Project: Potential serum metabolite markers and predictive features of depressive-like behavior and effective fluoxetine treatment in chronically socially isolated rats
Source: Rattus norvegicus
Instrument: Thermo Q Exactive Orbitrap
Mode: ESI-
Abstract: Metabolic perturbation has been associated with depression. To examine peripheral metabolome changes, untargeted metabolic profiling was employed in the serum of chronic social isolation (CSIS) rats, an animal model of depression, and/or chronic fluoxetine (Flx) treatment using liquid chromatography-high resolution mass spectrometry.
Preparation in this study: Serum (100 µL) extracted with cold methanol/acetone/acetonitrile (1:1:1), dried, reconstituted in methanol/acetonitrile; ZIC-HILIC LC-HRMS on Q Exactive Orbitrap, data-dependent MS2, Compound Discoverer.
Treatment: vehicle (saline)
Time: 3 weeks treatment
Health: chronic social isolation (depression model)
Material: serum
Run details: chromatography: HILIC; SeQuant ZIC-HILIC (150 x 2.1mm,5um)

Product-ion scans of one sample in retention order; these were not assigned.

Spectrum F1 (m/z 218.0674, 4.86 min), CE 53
69.755 : 4946
86.209 : 5732
89.671 : 4990
91.974 : 6938
101.389 : 5019
128.037 : 9999
151.889 : 5512
159.689 : 5214
198.733 : 5331

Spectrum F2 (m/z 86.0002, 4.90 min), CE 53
73.515 : 2641
75.970 : 3071
86.000 : 9999

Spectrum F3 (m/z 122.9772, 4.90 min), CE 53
62.017 : 673
79.958 : 9999
94.982 : 1516
122.977 : 1958

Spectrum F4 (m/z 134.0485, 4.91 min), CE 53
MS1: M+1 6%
67.989 : 1244
91.976 : 1954
107.038 : 3076
134.049 : 9999

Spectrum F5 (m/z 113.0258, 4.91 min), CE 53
57.042 : 1490
68.080 : 1614
68.996 : 9999
69.035 : 2903
91.975 : 3852

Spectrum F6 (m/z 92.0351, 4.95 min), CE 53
50.687 : 1849
57.364 : 1651
59.019 : 2286
64.716 : 2313
70.093 : 2033
78.746 : 1990
92.035 : 9999

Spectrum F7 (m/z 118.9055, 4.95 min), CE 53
55.019 : 1984
72.993 : 8154
75.009 : 9999
101.025 : 2891

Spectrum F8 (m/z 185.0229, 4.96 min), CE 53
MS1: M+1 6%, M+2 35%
71.377 : 7094
83.714 : 8100
91.927 : 7914
98.400 : 7763
139.588 : 9999
142.798 : 9018

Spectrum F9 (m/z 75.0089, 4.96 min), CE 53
54.523 : 2546
63.500 : 2876
64.669 : 2783
71.737 : 2829
75.009 : 9999

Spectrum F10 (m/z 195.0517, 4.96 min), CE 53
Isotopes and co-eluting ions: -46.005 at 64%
53.554 : 9110
53.761 : 7631
69.402 : 8857
94.344 : 8769
108.314 : 8979
143.245 : 9999
181.538 : 8700

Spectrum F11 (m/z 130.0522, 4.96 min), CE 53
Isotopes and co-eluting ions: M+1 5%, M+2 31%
56.955 : 6010
58.030 : 8749
88.041 : 9999
91.939 : 8915
110.902 : 7446

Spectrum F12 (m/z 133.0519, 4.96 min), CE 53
56.891 : 5706
62.704 : 6754
67.607 : 7282
93.479 : 7814
133.053 : 9999

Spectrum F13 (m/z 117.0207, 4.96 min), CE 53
66.039 : 2243
73.030 : 3850
99.102 : 2221
99.927 : 9999
114.090 : 2403

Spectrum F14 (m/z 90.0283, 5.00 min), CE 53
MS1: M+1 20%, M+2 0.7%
55.836 : 334
55.991 : 308
57.781 : 319
64.815 : 402
73.183 : 363
90.028 : 9999

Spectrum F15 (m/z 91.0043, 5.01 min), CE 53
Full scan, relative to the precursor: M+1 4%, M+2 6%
50.892 : 8645
51.238 : 8554
61.530 : 9999
65.311 : 9828

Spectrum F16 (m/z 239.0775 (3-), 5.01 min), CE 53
65.166 : 8969
89.025 : 8334
91.976 : 9999
148.339 : 8232
219.418 : 9438
289.745 : 7929
335.579 : 9154
384.498 : 8979
434.883 : 9091
520.306 : 9857

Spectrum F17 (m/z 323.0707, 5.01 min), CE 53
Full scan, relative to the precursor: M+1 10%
66.011 : 5375
101.917 : 6684
160.041 : 9999
162.025 : 6430
176.018 : 8149
214.836 : 7148
271.035 : 6728

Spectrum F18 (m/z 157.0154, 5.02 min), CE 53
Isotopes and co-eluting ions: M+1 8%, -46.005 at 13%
69.034 : 6415
73.454 : 6977
73.878 : 6718
75.258 : 6537
79.958 : 7768
83.518 : 7402
88.216 : 6625
132.630 : 9999

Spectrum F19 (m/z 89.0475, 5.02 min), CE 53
71.014 : 9999
87.009 : 5538

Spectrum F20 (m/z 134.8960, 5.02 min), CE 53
59.887 : 2114
99.927 : 3070
134.896 : 9999

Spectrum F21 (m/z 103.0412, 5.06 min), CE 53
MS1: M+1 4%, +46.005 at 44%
57.034 : 4616
59.014 : 9481
60.013 : 1950
103.041 : 9999

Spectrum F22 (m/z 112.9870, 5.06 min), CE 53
68.996 : 9999
69.035 : 2213
87.978 : 1583
91.975 : 3613

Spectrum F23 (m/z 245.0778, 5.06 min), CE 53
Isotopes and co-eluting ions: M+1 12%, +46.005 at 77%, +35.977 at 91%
58.030 : 9999
112.041 : 5429
136.858 : 5834
245.077 : 7953

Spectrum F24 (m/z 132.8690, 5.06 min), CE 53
75.893 : 2090
78.971 : 1705
91.975 : 2998
132.869 : 9999

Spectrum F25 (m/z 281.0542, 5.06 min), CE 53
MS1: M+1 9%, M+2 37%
78.891 : 6567
91.975 : 9999
118.013 : 7987
121.100 : 6303
183.088 : 6713
267.945 : 7304

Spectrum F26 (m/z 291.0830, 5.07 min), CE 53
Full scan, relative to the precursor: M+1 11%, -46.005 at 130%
70.983 : 9296
174.811 : 9911
217.123 : 9672
249.012 : 9750
286.839 : 9999

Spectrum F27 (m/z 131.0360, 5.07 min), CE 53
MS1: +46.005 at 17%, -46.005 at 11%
60.613 : 8568
61.650 : 6747
67.637 : 7333
69.518 : 6879
79.162 : 7192
85.105 : 9999
109.680 : 7206
111.586 : 7748
114.019 : 9862

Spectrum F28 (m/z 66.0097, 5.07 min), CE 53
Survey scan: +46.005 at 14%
66.010 : 9999

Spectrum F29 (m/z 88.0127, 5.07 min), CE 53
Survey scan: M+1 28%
65.205 : 9999
69.369 : 8070
70.680 : 8793
73.079 : 7812
84.180 : 9511

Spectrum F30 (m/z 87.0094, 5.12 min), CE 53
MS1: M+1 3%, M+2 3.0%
60.239 : 960
60.811 : 1196
87.009 : 9999

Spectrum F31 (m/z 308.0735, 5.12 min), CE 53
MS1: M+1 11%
61.988 : 9999
62.371 : 1268
65.286 : 1183
66.508 : 1257
68.772 : 1504
83.925 : 1517
86.726 : 1250
126.631 : 1647
231.711 : 1372
272.395 : 1654

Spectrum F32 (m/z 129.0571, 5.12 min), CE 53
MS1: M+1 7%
85.030 : 9999
91.975 : 8627

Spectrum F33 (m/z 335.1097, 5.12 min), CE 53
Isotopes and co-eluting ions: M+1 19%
51.135 : 2367
57.657 : 2964
58.764 : 2929
66.288 : 3217
89.025 : 9999
99.583 : 3659
142.115 : 3547
143.610 : 3801
146.430 : 3723

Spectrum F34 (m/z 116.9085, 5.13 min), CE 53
70.302 : 2033
78.425 : 1896
92.591 : 2231
99.927 : 9999
105.202 : 2053

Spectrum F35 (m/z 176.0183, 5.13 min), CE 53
76.011 : 2004
87.009 : 5097
88.013 : 5693
116.052 : 2329
176.018 : 9999

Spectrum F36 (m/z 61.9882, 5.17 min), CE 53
61.988 : 9999

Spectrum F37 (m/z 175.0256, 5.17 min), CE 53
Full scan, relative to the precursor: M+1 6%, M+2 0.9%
75.638 : 6767
83.189 : 7294
83.479 : 6762
87.010 : 9999
88.013 : 8280
116.763 : 7514
124.216 : 6962
129.362 : 7343
132.513 : 6552
165.474 : 6337

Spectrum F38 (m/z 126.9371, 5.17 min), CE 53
56.151 : 5668
81.009 : 5502
91.975 : 9999
97.610 : 6035
104.267 : 6352
120.226 : 7011

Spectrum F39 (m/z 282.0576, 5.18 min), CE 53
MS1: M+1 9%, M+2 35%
55.700 : 7397
72.582 : 7698
82.541 : 8166
126.695 : 9999
209.185 : 8476
218.013 : 8496

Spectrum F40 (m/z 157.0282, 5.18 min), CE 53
57.171 : 7797
67.105 : 8173
70.247 : 9106
91.976 : 9535
119.793 : 9999
143.254 : 8681

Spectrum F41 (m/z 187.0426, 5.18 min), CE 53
58.030 : 9999
101.073 : 961
115.022 : 1745
125.073 : 4758
127.053 : 4143
128.037 : 861
143.084 : 518
145.063 : 3960
169.063 : 1003
187.043 : 1310

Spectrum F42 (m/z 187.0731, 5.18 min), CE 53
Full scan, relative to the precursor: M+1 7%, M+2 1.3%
58.030 : 6762
59.033 : 3379
69.918 : 2202
79.957 : 3044
91.975 : 3227
108.047 : 9999
115.897 : 2710
118.834 : 2763
131.056 : 2829
159.907 : 3066

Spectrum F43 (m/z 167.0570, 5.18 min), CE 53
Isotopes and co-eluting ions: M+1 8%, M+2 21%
60.159 : 8251
63.998 : 9999
65.988 : 9359
78.594 : 9862
94.319 : 9638
96.623 : 9081
99.616 : 8334

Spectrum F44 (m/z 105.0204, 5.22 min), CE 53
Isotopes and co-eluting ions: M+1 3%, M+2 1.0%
59.014 : 1687
72.993 : 3979
75.009 : 3191
105.021 : 9999

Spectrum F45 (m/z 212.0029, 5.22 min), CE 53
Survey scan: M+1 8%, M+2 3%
79.958 : 9999
80.966 : 1647
104.052 : 1226
131.039 : 3610
132.047 : 8339
212.003 : 5654

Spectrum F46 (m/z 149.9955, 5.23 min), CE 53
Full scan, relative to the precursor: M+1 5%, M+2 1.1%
55.030 : 4065
66.028 : 4597
106.006 : 6616
149.995 : 9999

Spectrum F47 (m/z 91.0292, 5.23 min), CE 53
54.074 : 1843
54.641 : 2107
61.798 : 2112
71.519 : 1966
74.804 : 2248
91.029 : 9999

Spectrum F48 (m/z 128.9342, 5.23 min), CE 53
74.071 : 6967
82.940 : 8031
84.944 : 9999
124.079 : 8866

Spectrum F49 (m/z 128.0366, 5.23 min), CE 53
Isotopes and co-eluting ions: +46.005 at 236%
55.027 : 3029
55.958 : 2593
89.950 : 3108
128.037 : 9999

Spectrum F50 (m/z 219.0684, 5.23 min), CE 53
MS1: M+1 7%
91.974 : 3296
115.022 : 9999
179.795 : 2676
219.069 : 7699

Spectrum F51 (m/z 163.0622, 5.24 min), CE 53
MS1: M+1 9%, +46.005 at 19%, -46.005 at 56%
50.425 : 9120
51.039 : 8944
122.991 : 9999

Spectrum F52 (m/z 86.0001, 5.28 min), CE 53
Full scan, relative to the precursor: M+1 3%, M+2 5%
51.204 : 1517
61.993 : 1720
81.883 : 2049
86.000 : 9999

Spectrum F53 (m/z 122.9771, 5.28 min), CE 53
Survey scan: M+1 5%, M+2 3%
64.970 : 502
75.991 : 601
79.958 : 9999
91.976 : 608
94.982 : 1340
122.977 : 2893

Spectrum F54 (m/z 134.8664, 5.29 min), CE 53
57.991 : 1318
72.944 : 1332
99.927 : 2859
134.867 : 9999

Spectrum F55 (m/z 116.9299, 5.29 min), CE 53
69.341 : 2391
71.191 : 2444
73.029 : 2820
73.740 : 2140
76.278 : 2502
84.847 : 2237
90.754 : 2342
99.927 : 9999
116.930 : 7387

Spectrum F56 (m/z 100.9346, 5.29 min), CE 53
57.911 : 6427
88.912 : 9292
98.000 : 8233
100.935 : 9999

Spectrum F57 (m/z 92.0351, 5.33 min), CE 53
53.374 : 1915
54.382 : 2289
54.719 : 2451
84.256 : 2539
92.035 : 9999

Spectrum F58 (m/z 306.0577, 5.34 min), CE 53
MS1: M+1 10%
61.988 : 9999
62.833 : 2253
67.953 : 2419
79.467 : 2505
99.497 : 2381
170.280 : 2646
191.774 : 2810

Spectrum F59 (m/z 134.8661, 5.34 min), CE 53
89.025 : 1378
99.927 : 4807
134.867 : 9999

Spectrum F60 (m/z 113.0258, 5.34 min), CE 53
68.996 : 9999
69.034 : 3940
91.977 : 1611
107.042 : 1525

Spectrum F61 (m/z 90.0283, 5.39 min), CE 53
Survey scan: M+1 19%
56.199 : 299
70.511 : 341
77.848 : 312
79.117 : 287
90.028 : 9999

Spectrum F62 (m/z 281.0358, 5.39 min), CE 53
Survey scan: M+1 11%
72.886 : 6244
107.101 : 6249
112.099 : 7934
243.061 : 9999

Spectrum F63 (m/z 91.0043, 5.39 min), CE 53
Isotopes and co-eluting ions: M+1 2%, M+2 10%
54.634 : 8231
55.946 : 9999
62.492 : 8500
63.368 : 8622
63.475 : 7884

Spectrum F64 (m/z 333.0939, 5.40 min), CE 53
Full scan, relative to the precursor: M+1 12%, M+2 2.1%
54.054 : 2336
89.025 : 9999
91.972 : 3779
137.954 : 3257

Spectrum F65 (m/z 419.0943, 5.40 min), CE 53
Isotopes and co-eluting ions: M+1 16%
57.756 : 8871
58.901 : 8778
60.114 : 8271
61.847 : 8285
103.189 : 9013
110.790 : 9999
134.625 : 8500
143.434 : 9550
285.993 : 9833
382.013 : 9901

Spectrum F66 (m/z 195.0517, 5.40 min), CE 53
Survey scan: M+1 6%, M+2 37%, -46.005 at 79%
91.977 : 9999
104.858 : 7284
112.085 : 7250
128.166 : 7475

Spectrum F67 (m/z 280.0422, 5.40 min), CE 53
50.536 : 9315
52.536 : 8193
57.514 : 8715
71.937 : 8002
76.054 : 8681
84.425 : 9086
91.977 : 9999

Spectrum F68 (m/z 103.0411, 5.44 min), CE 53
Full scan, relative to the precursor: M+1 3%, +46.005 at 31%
57.034 : 5361
59.014 : 9999
73.030 : 2578
103.041 : 9135

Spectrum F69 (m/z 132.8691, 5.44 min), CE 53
53.002 : 1117
91.975 : 3032
132.869 : 9999

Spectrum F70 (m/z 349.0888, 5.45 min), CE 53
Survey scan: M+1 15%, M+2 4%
62.044 : 4060
78.003 : 6049
91.973 : 4502
105.021 : 9999
180.798 : 4846
194.777 : 4799
208.134 : 5288

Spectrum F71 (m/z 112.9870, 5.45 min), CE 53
68.996 : 9999
69.035 : 3818
91.973 : 2228
91.977 : 1782
102.868 : 1824

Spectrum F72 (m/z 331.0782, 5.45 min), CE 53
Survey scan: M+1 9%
51.984 : 4084
77.981 : 3413
87.009 : 7753
91.975 : 9999
148.086 : 5937
248.216 : 4284

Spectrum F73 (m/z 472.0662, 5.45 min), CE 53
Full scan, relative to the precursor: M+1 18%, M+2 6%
75.912 : 4050
90.864 : 4187
91.974 : 6786
148.042 : 5707
227.998 : 9999

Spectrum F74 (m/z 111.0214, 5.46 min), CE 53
54.399 : 3178
57.125 : 4170
62.172 : 3803
79.958 : 3798
95.809 : 3791
101.451 : 3908
111.022 : 9999

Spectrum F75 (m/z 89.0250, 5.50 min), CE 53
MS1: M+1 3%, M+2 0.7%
71.014 : 352
87.009 : 193
89.025 : 9999

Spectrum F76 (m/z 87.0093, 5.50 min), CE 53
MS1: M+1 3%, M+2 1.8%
73.934 : 943
82.931 : 1276
83.105 : 1301
87.009 : 9999

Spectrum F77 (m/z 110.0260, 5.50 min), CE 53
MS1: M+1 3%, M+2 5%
55.143 : 3640
66.035 : 4106
81.415 : 3940
82.030 : 9999
110.026 : 7221

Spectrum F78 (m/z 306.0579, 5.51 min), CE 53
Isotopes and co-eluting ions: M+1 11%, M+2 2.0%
61.988 : 9999
82.570 : 3110
87.228 : 3647
103.919 : 3440
118.701 : 3122
143.427 : 3325
168.480 : 3386

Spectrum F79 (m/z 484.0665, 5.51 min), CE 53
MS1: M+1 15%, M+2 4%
60.008 : 2002
72.103 : 2240
91.972 : 2937
91.977 : 2553
98.108 : 2384
159.033 : 4946
160.042 : 9999
163.161 : 2438
211.824 : 3108
239.998 : 2968

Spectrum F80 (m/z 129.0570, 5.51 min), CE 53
58.136 : 5161
83.503 : 7699
85.030 : 9999
104.059 : 6669
116.728 : 6489

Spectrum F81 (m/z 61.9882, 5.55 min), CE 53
61.988 : 9999

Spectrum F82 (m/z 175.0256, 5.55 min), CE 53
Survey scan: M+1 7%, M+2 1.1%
87.010 : 8642
88.013 : 9999
101.137 : 5009
137.828 : 4968

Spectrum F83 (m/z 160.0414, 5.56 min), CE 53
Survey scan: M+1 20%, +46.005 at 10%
104.985 : 901
131.039 : 2519
132.047 : 1454
160.042 : 9999

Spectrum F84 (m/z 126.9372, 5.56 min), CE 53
50.720 : 4738
54.848 : 5312
56.253 : 5532
64.236 : 6528
82.947 : 6196
84.252 : 5126
91.976 : 9999
116.710 : 5620

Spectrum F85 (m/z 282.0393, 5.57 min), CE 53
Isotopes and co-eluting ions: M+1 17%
50.223 : 8168
61.874 : 8632
79.398 : 9472
93.912 : 8935
94.749 : 9193
132.956 : 9999

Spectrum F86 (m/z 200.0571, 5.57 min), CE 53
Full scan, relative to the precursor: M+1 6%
62.948 : 3342
66.035 : 7865
82.030 : 8656
91.974 : 3615
110.026 : 9999
140.037 : 4743

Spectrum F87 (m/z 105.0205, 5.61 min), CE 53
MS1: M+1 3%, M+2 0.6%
52.914 : 177
59.014 : 1764
72.993 : 3625
75.009 : 2568
105.021 : 9999

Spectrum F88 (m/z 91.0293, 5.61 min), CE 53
54.611 : 1478
61.920 : 1566
63.438 : 1367
72.195 : 1774
89.427 : 1482
91.029 : 9999

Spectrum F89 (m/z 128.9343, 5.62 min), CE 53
52.086 : 4497
52.807 : 4018
58.446 : 4108
60.840 : 4228
75.751 : 4087
85.030 : 6440
91.976 : 9999
115.865 : 4736

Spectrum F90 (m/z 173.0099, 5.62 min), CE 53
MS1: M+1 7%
55.877 : 4047
57.343 : 5527
58.030 : 4606
59.670 : 4126
61.567 : 3996
91.976 : 9999

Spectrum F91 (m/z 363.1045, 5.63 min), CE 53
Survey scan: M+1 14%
51.678 : 4255
85.543 : 5693
90.733 : 4580
91.975 : 9999
109.435 : 4929
243.701 : 4860
258.610 : 5410

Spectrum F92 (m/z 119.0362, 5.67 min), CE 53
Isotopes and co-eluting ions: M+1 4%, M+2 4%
55.019 : 740
72.993 : 3986
75.009 : 2539
117.128 : 647
119.036 : 9999

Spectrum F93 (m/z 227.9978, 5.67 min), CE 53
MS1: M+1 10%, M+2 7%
56.938 : 612
57.075 : 497
79.958 : 3645
92.052 : 1544
120.047 : 2079
147.034 : 695
148.042 : 9999
180.796 : 624
227.998 : 3674

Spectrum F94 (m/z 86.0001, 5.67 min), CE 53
54.490 : 2325
55.064 : 1808
79.982 : 2416
86.000 : 9999

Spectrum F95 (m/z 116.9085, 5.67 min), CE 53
59.809 : 1769
73.030 : 5771
83.388 : 1822
88.475 : 2019
99.927 : 9999

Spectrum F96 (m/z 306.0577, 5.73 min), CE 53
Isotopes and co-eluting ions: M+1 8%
50.612 : 4611
51.663 : 5493
61.988 : 9999
104.865 : 6699
139.151 : 6108
142.564 : 6240
166.398 : 5322
238.378 : 5248

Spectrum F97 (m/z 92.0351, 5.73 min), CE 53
52.454 : 1606
57.350 : 1971
92.035 : 9999

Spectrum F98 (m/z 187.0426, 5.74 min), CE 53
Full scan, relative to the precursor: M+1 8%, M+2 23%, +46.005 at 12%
58.030 : 1549
63.921 : 1249
63.969 : 1402
115.022 : 9999
187.043 : 7323

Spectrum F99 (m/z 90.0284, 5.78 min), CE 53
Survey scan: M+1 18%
67.202 : 289
90.029 : 9999

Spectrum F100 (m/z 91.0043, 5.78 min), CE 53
55.779 : 9091
57.924 : 8142
67.254 : 7990
82.206 : 9999
83.737 : 8315
83.742 : 7380
85.449 : 8142
86.273 : 7652
